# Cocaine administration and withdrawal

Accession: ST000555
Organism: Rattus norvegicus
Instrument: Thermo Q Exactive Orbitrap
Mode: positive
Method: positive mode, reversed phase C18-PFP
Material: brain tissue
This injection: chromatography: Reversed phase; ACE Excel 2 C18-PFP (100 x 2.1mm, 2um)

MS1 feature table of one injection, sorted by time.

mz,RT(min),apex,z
396.4,2.84,2.9e4,-
846.0,2.85,1.0e5,-
890.7,2.85,5.5e4,-
829.4,2.85,5.3e4,1
615.2,2.85,5.2e4,-
938.6,2.85,5.0e4,-
622.0,2.85,4.3e4,1
868.2,2.85,3.4e4,-
798.2,2.85,2.8e4,-
546.7,2.86,9.7e4,1
860.7,2.86,9.4e4,1
728.9,2.86,6.6e4,-
676.7,2.86,5.7e4,-
445.2,2.86,5.2e4,-
666.0,2.86,4.2e4,-
693.5,2.86,4.0e4,-
560.5,2.86,3.5e4,-
618.9,2.86,3.4e4,-
437.8,2.86,3.1e4,-
456.9,2.86,3.1e4,-
836.1,2.86,2.9e4,-
720.9,2.86,2.9e4,-
591.9,2.86,1.2e5,-
605.7,2.86,9.2e4,-
888.0,2.86,8.7e4,1
760.4,2.86,7.8e4,-
658.2,2.86,6.4e4,-
518.9,2.86,5.9e4,-
646.3,2.86,5.8e4,-
314.2,2.86,5.4e4,-
505.7,2.86,5.4e4,-
632.7,2.86,4.6e4,-
718.3,2.86,4.0e4,-
646.9,2.86,4.0e4,-
700.4,2.86,3.4e4,-
870.0,2.86,3.0e4,-
628.4,2.86,2.9e4,-
872.0,2.86,2.9e4,-
712.4,2.86,2.9e4,-
575.1,2.86,2.8e4,-
618.3,2.86,2.7e4,-
529.1,2.87,9.7e4,-
678.8,2.87,8.6e4,-
822.6,2.87,7.9e4,-
668.2,2.87,6.6e4,-
645.3,2.87,6.4e4,-
519.1,2.87,4.7e4,-
554.4,2.87,4.6e4,-
661.5,2.87,4.5e4,-
797.5,2.87,4.0e4,-
607.8,2.87,3.7e4,-
992.7,2.87,3.6e4,-
598.3,2.87,3.4e4,-
699.0,2.87,3.4e4,-
726.2,2.87,2.9e4,-
692.5,2.87,2.8e4,-
602.0,2.87,2.8e4,-
597.3,2.87,2.7e4,-
500.5,2.88,9.2e4,-
634.2,2.88,7.8e4,-
820.3,2.88,5.8e4,-
645.9,2.88,5.4e4,-
858.5,2.88,4.2e4,-
596.5,2.88,3.8e4,-
556.2,2.88,3.2e4,-
714.6,2.88,3.1e4,-
757.0,2.88,3.0e4,-
915.0,2.88,2.9e4,-
373.1,2.88,1.0e5,-
468.5,2.88,1.0e5,1
824.4,2.88,8.0e4,-
792.5,2.88,6.7e4,-
567.1,2.88,6.7e4,-
809.9,2.88,6.3e4,-
665.2,2.88,5.0e4,-
833.6,2.88,4.9e4,1
768.6,2.88,4.3e4,-
687.5,2.88,4.3e4,-
981.1,2.88,4.2e4,-
653.2,2.88,4.0e4,-
791.4,2.88,3.4e4,-
827.5,2.88,3.3e4,-
903.1,2.88,3.2e4,-
898.4,2.88,2.9e4,-
817.7,2.89,9.6e4,-
853.4,2.89,5.9e4,-
821.6,2.89,5.6e4,-
875.4,2.89,5.5e4,-
936.7,2.89,5.5e4,-
691.3,2.89,5.3e4,-
662.0,2.89,4.4e4,-
936.0,2.89,3.3e4,-
693.9,2.89,3.0e4,-
864.1,2.89,2.7e4,-
490.7,2.90,1.0e5,1
486.8,2.90,1.0e5,-
937.9,2.90,6.4e4,1
831.4,2.90,6.1e4,1
893.7,2.90,6.1e4,1
852.0,2.90,5.7e4,-
